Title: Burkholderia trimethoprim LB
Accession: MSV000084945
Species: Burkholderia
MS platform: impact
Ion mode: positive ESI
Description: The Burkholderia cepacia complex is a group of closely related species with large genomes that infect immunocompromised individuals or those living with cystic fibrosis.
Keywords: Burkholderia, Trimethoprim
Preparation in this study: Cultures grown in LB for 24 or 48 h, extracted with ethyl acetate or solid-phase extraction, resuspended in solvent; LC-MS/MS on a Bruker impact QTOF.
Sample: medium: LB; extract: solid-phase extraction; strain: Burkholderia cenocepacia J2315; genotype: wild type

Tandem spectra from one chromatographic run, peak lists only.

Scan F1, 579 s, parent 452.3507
MAJOR (20-100%): m/z 72.0844, 89.1120, 141.1094
MINOR (0-20%): m/z 70.0325, 98.0651, 98.1014, 99.0967, 115.0923, 121.1074, 135.1236, 142.1129, 158.1366, 277.2321, 347.3243, 366.3216, 383.3468, 434.3593

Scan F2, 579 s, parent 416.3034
MAJOR (20-100%): m/z 96.0492, 126.0611, 144.0728, 398.3121
MINOR (0-20%): m/z 83.0888, 98.0650, 99.0486, 108.0501, 109.0346, 145.0755, 332.2754, 350.2879, 380.2990, 399.3167

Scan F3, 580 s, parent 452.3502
MAJOR (20-100%): m/z 72.0842, 89.1117, 141.1095
MINOR (0-20%): m/z 70.0320, 73.0872, 98.0648, 98.1014, 99.0966, 115.0923, 121.1076, 124.0823, 135.1240, 140.1254, 142.1125, 147.1244, 149.1403, 158.1372, 277.2299, 347.3237, 365.3360, 366.3188, 383.3465

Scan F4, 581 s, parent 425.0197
MAJOR (20-100%): m/z 276.0421, 332.0347, 364.0080, 379.0314
MINOR (0-20%): m/z 70.0682, 267.0278, 304.0386, 308.0154, 333.0385, 365.0109, 366.0078, 380.0349, 407.0277

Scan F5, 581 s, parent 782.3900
MAJOR (20-100%): m/z 229.1667, 283.1225, 303.1288, 344.1945
MINOR (0-20%): m/z 70.0685, 245.1264, 255.1257, 261.0186, 275.1311, 284.1255, 304.1309, 345.1953, 372.1892, 383.2488, 400.1854, 665.3668, 666.3633

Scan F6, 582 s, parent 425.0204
MAJOR (20-100%): m/z 276.0412, 332.0358, 364.0080, 379.0330
MINOR (0-20%): m/z 116.0761, 267.0285, 304.0380, 308.0176, 336.0127, 365.0107, 366.0087, 380.0351, 407.0301

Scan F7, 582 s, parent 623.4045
MAJOR (20-100%): m/z 86.1008, 103.1282, 155.1260, 172.1532, 224.1508
MINOR (0-20%): m/z 70.0324, 70.0687, 84.0481, 84.0855, 104.1307, 113.0408, 124.0458, 129.1092, 139.0571, 156.1288, 173.1562, 181.1059, 225.1537, 337.2567, 348.2725, 388.2670, 409.3653

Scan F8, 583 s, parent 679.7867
MAJOR (20-100%): m/z 230.1253
MINOR (0-20%): m/z 70.0686, 133.0671, 183.1583, 213.0979, 231.1279, 330.0815, 337.2414, 493.1541, 494.1541, 521.1501

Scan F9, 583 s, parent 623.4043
MAJOR (20-100%): m/z 86.1008, 103.1282, 155.1260, 172.1534, 224.1510
MINOR (0-20%): m/z 70.0320, 70.0686, 84.0846, 95.0904, 104.1315, 113.0407, 129.1094, 139.0573, 156.1295, 173.1566, 181.1063, 225.1539, 229.1674, 245.1253, 261.0194, 362.2864, 388.2676

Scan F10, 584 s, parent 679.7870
MAJOR (20-100%): m/z 230.1253
MINOR (0-20%): m/z 70.0685, 133.0675, 183.1588, 213.0982, 231.1293, 330.0814, 337.2414, 493.1543, 494.1570, 521.1507

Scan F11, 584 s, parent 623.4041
MAJOR (20-100%): m/z 86.1008, 103.1282, 155.1260, 172.1536, 224.1516
MINOR (0-20%): m/z 70.0321, 70.0685, 84.0859, 87.1047, 104.1318, 129.1089, 139.0571, 173.1567, 181.1057, 225.1543, 229.1666, 245.1271, 261.0215

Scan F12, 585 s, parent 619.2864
MAJOR (20-100%): m/z 245.1259
MINOR (0-20%): m/z 70.0687, 84.0488, 86.1011, 101.0758, 103.1283, 120.0866, 148.0687, 172.1540, 209.1036, 217.1463, 246.1290, 284.0918, 312.0880, 314.2034, 342.1996, 383.1675, 411.1626, 427.2923, 455.2912, 472.3185, 497.2591

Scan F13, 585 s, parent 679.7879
MAJOR (20-100%): m/z 230.1254
MINOR (0-20%): m/z 70.0685, 133.0677, 155.0891, 183.1586, 213.0982, 231.1282, 245.1412, 330.0822, 337.2408, 365.2365, 493.1537, 494.1566, 521.1501

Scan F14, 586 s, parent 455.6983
MAJOR (20-100%): m/z 70.0685, 244.1414, 330.0822, 443.1721
MINOR (0-20%): m/z 71.0716, 115.0927, 130.0564, 147.0839, 161.0997, 226.1293, 227.1140, 245.1447, 331.0848, 332.0785, 344.0985, 358.0794, 382.6816, 444.1758, 445.1689

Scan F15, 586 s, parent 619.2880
MAJOR (20-100%): m/z 245.1260
MINOR (0-20%): m/z 70.0686, 84.0486, 86.1005, 101.0762, 120.0865, 148.0680, 195.1232, 217.1441, 229.1660, 246.1291, 284.0920, 312.0880, 314.2032, 342.1980, 383.1658, 384.1693, 411.1619, 427.2922, 455.2893

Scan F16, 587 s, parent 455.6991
MAJOR (20-100%): m/z 70.0685, 147.0839, 244.1417, 330.0822, 443.1719
MINOR (0-20%): m/z 71.0721, 84.0485, 115.0923, 130.0565, 226.1306, 227.1148, 245.1449, 331.0852, 332.0790, 344.0982, 345.1021, 358.0780, 382.6822, 444.1758, 445.1700

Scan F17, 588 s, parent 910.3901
MAJOR (20-100%): m/z 244.1416, 330.0822, 443.1721, 444.1753, 471.1687
MINOR (0-20%): m/z 70.0686, 147.0837, 245.1456, 293.2008, 331.0846, 332.0791, 344.0996, 358.0794, 440.2729, 445.1711, 472.1718, 473.1667, 568.2265, 639.3040, 667.3005, 668.3022, 669.2986

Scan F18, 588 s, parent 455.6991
MAJOR (20-100%): m/z 70.0685, 244.1416, 330.0822, 443.1719
MINOR (0-20%): m/z 130.0565, 147.0841, 227.1145, 245.1443, 331.0858, 332.0790, 344.0989, 358.0794, 382.6825, 444.1750, 445.1702, 454.1987

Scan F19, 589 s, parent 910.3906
MAJOR (20-100%): m/z 244.1417, 330.0821, 443.1719, 444.1752, 471.1681
MINOR (0-20%): m/z 70.0689, 147.0838, 227.1153, 245.1449, 331.0849, 332.0786, 344.0995, 358.0779, 440.2734, 445.1690, 472.1714, 473.1664, 568.2264, 639.3030, 667.3005, 668.3035, 669.2997

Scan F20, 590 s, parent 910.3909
MAJOR (20-100%): m/z 244.1419, 330.0819, 443.1723, 444.1752, 471.1686
MINOR (0-20%): m/z 70.0689, 147.0835, 245.1455, 293.2006, 331.0848, 332.0786, 344.0985, 358.0785, 440.2734, 445.1701, 472.1714, 473.1659, 568.2269, 639.3030, 667.2998, 668.3006, 669.3000

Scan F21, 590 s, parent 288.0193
MAJOR (20-100%): m/z 206.9910, 207.9990, 210.0151, 229.9880, 230.9930, 239.9730, 240.0269, 240.9802, 241.9884, 242.9958, 257.9835, 259.9457, 273.0088, 274.9702
MINOR (0-20%): m/z 110.0764, 193.9836, 195.9985, 225.9562, 226.0113, 226.9646, 227.9718, 274.0111

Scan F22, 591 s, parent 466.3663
MAJOR (20-100%): m/z 86.1009, 103.1279, 155.1255
MINOR (0-20%): m/z 70.0317, 70.0688, 104.1318, 129.1085, 156.1292, 172.1516, 359.9996, 397.3633

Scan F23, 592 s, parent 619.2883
MAJOR (20-100%): m/z 245.1260
MINOR (0-20%): m/z 70.0685, 84.0482, 86.1007, 101.0760, 120.0866, 148.0676, 195.1230, 209.1020, 217.1440, 229.1667, 246.1294, 261.0213, 284.0921, 312.0874, 314.2026, 342.1988, 383.1664, 411.1610, 427.2921, 455.2897, 497.2585

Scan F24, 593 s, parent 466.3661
MAJOR (20-100%): m/z 86.1006, 103.1281, 155.1260
MINOR (0-20%): m/z 70.0323, 87.1034, 104.1305, 129.1086, 156.1285, 172.1541, 359.9998, 387.9970

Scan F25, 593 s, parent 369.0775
MAJOR (20-100%): m/z 122.0902, 123.0980, 274.0907, 289.1161, 305.0933, 307.0722, 308.0765, 321.0905, 322.0979, 352.2665
MINOR (0-20%): m/z 90.0593, 121.0817

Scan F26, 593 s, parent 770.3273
MAJOR (20-100%): m/z 70.0686, 229.1664, 263.1529, 284.0918, 312.0880, 360.2107, 383.1660
MINOR (0-20%): m/z 116.0765, 126.0614, 183.1590, 195.1221, 255.1264, 264.1562, 283.1219, 285.0939, 302.0123, 313.0910, 361.2152, 384.1689, 385.1636, 411.1615, 453.1964

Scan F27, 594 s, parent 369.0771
MAJOR (20-100%): m/z 121.0820, 122.0898, 123.0975, 289.1158, 305.0923, 307.0726, 321.0891, 322.0970
MINOR (0-20%): m/z 128.0772, 197.1012, 209.0814, 227.0932, 273.0820, 274.0915, 275.0974, 290.1184, 308.0755, 339.0458, 352.2675, 367.2846

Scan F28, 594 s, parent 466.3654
MAJOR (20-100%): m/z 86.1005, 103.1281, 155.1259
MINOR (0-20%): m/z 70.0325, 70.0681, 121.1080, 156.1298, 159.0841, 172.1533, 295.0079, 354.0063, 360.0016, 380.2630, 387.9962

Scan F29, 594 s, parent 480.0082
MAJOR (20-100%): m/z 235.1677, 261.0207, 386.0160, 414.0137, 419.0016, 421.0127, 432.0250, 433.0286, 434.0229, 435.0262
MINOR (0-20%): m/z 70.0689, 116.0765, 244.1428, 295.0092, 436.0194, 460.9857, 462.0208, 465.0058

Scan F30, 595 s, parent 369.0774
MAJOR (20-100%): m/z 122.0895, 123.0985, 289.1150, 305.0939, 307.0732, 321.0888, 322.0962
MINOR (0-20%): m/z 121.0821, 227.0929, 248.0130, 255.1273, 273.0839, 274.0909, 275.0982, 290.0485, 290.1183, 292.0470, 306.0664, 308.0781, 323.0993, 339.0472, 367.2832

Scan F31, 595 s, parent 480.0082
MAJOR (20-100%): m/z 421.0146, 432.0252, 434.0232, 435.0270, 462.0182
MINOR (0-20%): m/z 199.0343, 227.0313, 235.1667, 244.1426, 261.0196, 295.0109, 386.0190, 414.0121, 418.9994, 422.0161, 423.0155, 433.0298, 436.0223, 446.9955, 449.9839, 460.9867, 465.0059

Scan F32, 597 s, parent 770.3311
MAJOR (20-100%): m/z 229.1667, 263.1525, 284.0924, 312.0885, 360.2107, 383.1658
MINOR (0-20%): m/z 70.0687, 126.0614, 195.1215, 227.1284, 255.1272, 264.1559, 274.0165, 283.1218, 285.0952, 302.0125, 313.0918, 361.2155, 380.1762, 384.1696, 411.1617, 511.2790

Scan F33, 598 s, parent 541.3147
MAJOR (20-100%): m/z 70.0322, 90.0594, 141.0729, 159.0847, 452.2874
MINOR (0-20%): m/z 70.0683, 81.0734, 84.0495, 95.0900, 109.1064, 160.0877, 229.1663, 281.1147, 284.0941, 287.2152, 330.2600, 337.2534, 348.2703, 362.2902, 453.2926, 454.2944, 539.2370

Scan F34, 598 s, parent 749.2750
MAJOR (20-100%): m/z 330.0820, 394.0805, 422.0766, 493.1545, 494.1558
MINOR (0-20%): m/z 70.0685, 116.0758, 229.1664, 230.1255, 261.0205, 331.0853, 395.0846, 396.0774, 423.0784, 424.0729, 495.1521, 521.1494

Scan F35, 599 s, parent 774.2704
MAJOR (20-100%): m/z 70.0685, 227.1297, 229.1666, 255.1259, 274.0168, 283.1226, 302.0119, 380.1796, 511.2820
MINOR (0-20%): m/z 183.1588, 230.1705, 256.1292, 263.1526, 264.1555, 284.1252, 360.2110, 361.2132, 399.0706, 493.2700, 546.1467, 771.3685, 772.3676

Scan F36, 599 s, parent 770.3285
MAJOR (20-100%): m/z 70.0685, 229.1667, 263.1523, 284.0930, 312.0880, 360.2104, 383.1658
MINOR (0-20%): m/z 126.0614, 195.1216, 227.1300, 255.1282, 264.1561, 274.0164, 283.1226, 285.0954, 302.0111, 313.0919, 361.2141, 380.1799, 384.1685, 411.1604, 511.2788

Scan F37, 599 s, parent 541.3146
MAJOR (20-100%): m/z 70.0320, 90.0595, 141.0728, 159.0844, 452.2872
MINOR (0-20%): m/z 81.0734, 84.0487, 88.0433, 95.0906, 109.1066, 121.1068, 160.0877, 281.1136, 287.2149, 319.2409, 330.2579, 337.2554, 348.2722, 362.2873, 453.2905, 454.2935, 539.2383

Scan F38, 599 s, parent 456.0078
MAJOR (20-100%): m/z 70.0686, 149.0552, 244.1412, 273.9382, 330.0812, 356.0220, 358.0359, 362.0183, 363.0217, 374.0358, 375.9950, 390.0106, 394.0080, 407.0158, 408.0251, 410.0203, 425.9797, 438.0186

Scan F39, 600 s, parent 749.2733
MAJOR (20-100%): m/z 330.0816, 394.0790, 422.0759, 493.1534, 494.1575
MINOR (0-20%): m/z 70.0682, 229.1665, 261.0211, 276.0341, 331.0846, 395.0844, 423.0784, 424.0722, 495.1519, 521.1503

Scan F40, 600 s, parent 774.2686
MAJOR (20-100%): m/z 70.0682, 227.1293, 229.1666, 255.1256, 274.0165, 283.1216, 302.0131, 380.1802
MINOR (0-20%): m/z 183.1594, 230.1691, 256.1294, 263.1522, 264.1554, 360.2099, 361.2148, 371.0761, 399.0690, 511.2836, 546.1449, 771.3671, 772.3680

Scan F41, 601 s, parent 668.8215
MAJOR (20-100%): m/z 199.1178, 227.1143, 245.1253, 344.1990
MINOR (0-20%): m/z 70.0685, 84.0482, 86.1008, 101.0756, 120.0873, 215.1498, 229.1303, 229.1656, 247.1401, 261.0213, 284.0935, 314.1999, 342.2002, 345.2029, 383.1654, 411.1607, 411.2797, 455.2874

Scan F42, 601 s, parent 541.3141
MAJOR (20-100%): m/z 70.0321, 90.0596, 141.0727, 159.0842, 452.2872
MINOR (0-20%): m/z 81.0738, 84.0485, 95.0902, 109.1066, 121.1073, 160.0878, 195.0719, 281.1146, 287.2146, 319.2426, 330.2598, 337.2539, 348.2711, 362.2889, 388.2690, 453.2912, 539.2361

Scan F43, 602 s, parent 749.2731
MAJOR (20-100%): m/z 330.0813, 394.0798, 422.0773, 493.1534, 494.1571
MINOR (0-20%): m/z 70.0693, 229.1667, 261.0210, 276.0322, 331.0815, 344.2008, 395.0838, 396.0763, 423.0796, 424.0744, 495.1529, 521.1497

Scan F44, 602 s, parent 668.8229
MAJOR (20-100%): m/z 70.0685, 86.1006, 199.1177, 227.1139, 344.1991
MINOR (0-20%): m/z 101.0762, 120.0870, 215.1504, 229.1297, 245.1283, 247.1432, 261.0205, 284.0917, 298.1912, 342.1982, 345.2038, 383.1674, 411.1631, 411.2805, 455.2902, 583.3539, 610.3107

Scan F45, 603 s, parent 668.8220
MAJOR (20-100%): m/z 70.0684, 199.1181, 227.1140, 344.1988
MINOR (0-20%): m/z 84.0481, 86.1004, 101.0764, 215.1500, 229.1287, 229.1654, 245.1279, 247.1412, 261.0215, 284.0917, 298.1917, 314.2022, 342.1983, 345.2026, 383.1645, 411.1616, 411.2813, 455.2884

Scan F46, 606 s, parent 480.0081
MAJOR (20-100%): m/z 386.0164, 414.0118, 418.9989, 432.0246, 433.0294, 434.0236, 435.0269, 446.9965, 462.0194, 465.0053
MINOR (0-20%): m/z 70.0692, 229.1648, 244.1416, 421.0083, 436.0202, 463.0238

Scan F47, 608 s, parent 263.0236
MAJOR (20-100%): m/z 123.0507, 139.0273, 167.0238, 171.0012, 198.9980, 200.0054, 201.0138, 215.0301, 216.0380, 232.9871, 248.0114
MINOR (0-20%): m/z 97.0146, 107.0550, 111.0328, 143.0054, 155.0232, 168.0295, 173.0179, 181.0398, 214.9763

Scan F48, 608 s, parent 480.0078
MAJOR (20-100%): m/z 386.0161, 414.0131, 418.9980, 432.0244, 434.0230, 435.0254, 462.0198
MINOR (0-20%): m/z 70.0684, 244.1412, 387.0235, 415.0164, 420.0023, 433.0283, 436.0189, 446.9965, 465.0057

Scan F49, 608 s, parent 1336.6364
MAJOR (20-100%): m/z 411.1599, 455.2890, 472.2652, 583.3548, 584.3577, 865.4413, 926.5439, 927.5490, 993.5082, 994.5092, 995.5118
MINOR (0-20%): m/z 284.0914, 342.1972, 344.1993, 752.3538, 866.4417, 928.5505

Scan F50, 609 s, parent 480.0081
MAJOR (20-100%): m/z 418.9977, 432.0245, 434.0226, 462.0174
MINOR (0-20%): m/z 70.0682, 386.0149, 414.0134, 435.0246, 436.0203, 446.9976, 465.0073

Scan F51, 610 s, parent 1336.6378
MAJOR (20-100%): m/z 411.1615, 455.2890, 472.2645, 583.3530, 584.3578, 865.4445, 926.5436, 927.5532, 993.5074, 994.5095
MINOR (0-20%): m/z 284.0898, 342.1981, 344.2001, 752.3536, 866.4423

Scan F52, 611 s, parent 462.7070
MAJOR (20-100%): m/z 199.0344, 227.0306, 244.1415, 261.0202
MINOR (0-20%): m/z 70.0682, 130.0561, 147.0839, 169.1413, 169.1787, 197.1748, 212.0067, 213.0141, 225.1719, 227.1148, 228.0336, 245.1436, 245.9952, 262.0240, 263.0169, 421.3013, 440.2712

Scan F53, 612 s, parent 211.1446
MAJOR (20-100%): m/z 70.0685, 86.1005, 98.0649, 138.1345, 154.0813, 183.1586

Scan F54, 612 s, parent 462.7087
MAJOR (20-100%): m/z 199.0345, 227.0310, 244.1416, 261.0201
MINOR (0-20%): m/z 70.0683, 119.0554, 147.0836, 169.1416, 169.1781, 197.1747, 200.0362, 212.0075, 213.0141, 214.0202, 225.1707, 245.1439, 245.9968, 262.0222, 263.0164, 421.3006

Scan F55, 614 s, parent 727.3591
MAJOR (20-100%): m/z 70.0684, 116.0767, 183.1583, 211.1545, 289.0859, 307.0974, 326.2238, 374.1810, 402.1760, 612.3234
MINOR (0-20%): m/z 144.0519, 184.1626, 212.1582, 229.1664, 230.1248, 231.1357, 290.0917, 308.1012, 327.2269, 375.1839, 499.2339, 613.3281

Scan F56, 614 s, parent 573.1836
MAJOR (20-100%): m/z 91.0586, 119.0909, 261.0200, 295.1219, 312.1501, 313.1525
MINOR (0-20%): m/z 70.0685, 116.0758, 120.0944, 156.0888, 188.0818, 199.0341, 212.0070, 227.0307, 296.1234, 377.0742, 455.1261, 474.7664, 495.1573

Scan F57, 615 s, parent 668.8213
MAJOR (20-100%): m/z 227.1136, 344.1988
MINOR (0-20%): m/z 70.0679, 86.1003, 101.0759, 120.0868, 199.1169, 229.1301, 245.1270, 247.1420, 278.9769, 284.0910, 312.0889, 314.2018, 342.1982, 345.2022, 383.1655, 411.1609, 427.2903, 455.2878, 583.3532, 610.3102

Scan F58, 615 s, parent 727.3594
MAJOR (20-100%): m/z 70.0684, 116.0762, 183.1585, 211.1547, 289.0861, 307.0986, 326.2235, 374.1801, 402.1764, 612.3233
MINOR (0-20%): m/z 144.0520, 184.1618, 212.1596, 229.1673, 230.1256, 231.1336, 255.1254, 327.2280, 375.1824, 403.1801, 499.2339, 613.3276

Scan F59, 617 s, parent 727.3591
MAJOR (20-100%): m/z 70.0684, 116.0762, 183.1585, 211.1547, 289.0865, 307.0982, 326.2241, 374.1801, 402.1764, 612.3250
MINOR (0-20%): m/z 144.0513, 184.1613, 212.1582, 229.1656, 230.1259, 231.1348, 290.0892, 327.2293, 375.1832, 403.1790, 499.2333, 613.3265

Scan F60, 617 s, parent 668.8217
MAJOR (20-100%): m/z 199.1176, 227.1140, 344.1992
MINOR (0-20%): m/z 70.0683, 84.0487, 86.1002, 101.0760, 228.1180, 229.1293, 245.1265, 247.1424, 284.0918, 312.0891, 314.2036, 342.1977, 345.2023, 383.1665, 411.1621, 427.2922, 455.2871, 583.3526, 610.8112

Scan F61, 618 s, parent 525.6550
MAJOR (20-100%): m/z 70.0686, 155.0891, 199.0345, 227.0309, 229.1659, 261.0204
MINOR (0-20%): m/z 120.0865, 127.0926, 212.0068, 214.0203, 230.1669, 245.9958, 262.0232, 263.0172, 460.1284

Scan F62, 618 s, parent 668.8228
MAJOR (20-100%): m/z 70.0686, 199.1180, 227.1141, 344.1989
MINOR (0-20%): m/z 84.0489, 86.1005, 101.0762, 120.0869, 229.1308, 245.1277, 247.1414, 284.0914, 312.0870, 314.2016, 326.1854, 342.1980, 345.2007, 383.1669, 384.2940, 411.1608, 455.2875, 472.3132

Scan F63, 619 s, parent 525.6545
MAJOR (20-100%): m/z 70.0686, 199.0342, 229.1660, 261.0203
MINOR (0-20%): m/z 120.0866, 127.0934, 155.0891, 212.0068, 227.0304, 230.1710, 245.9965, 262.0232, 263.0156, 302.1655
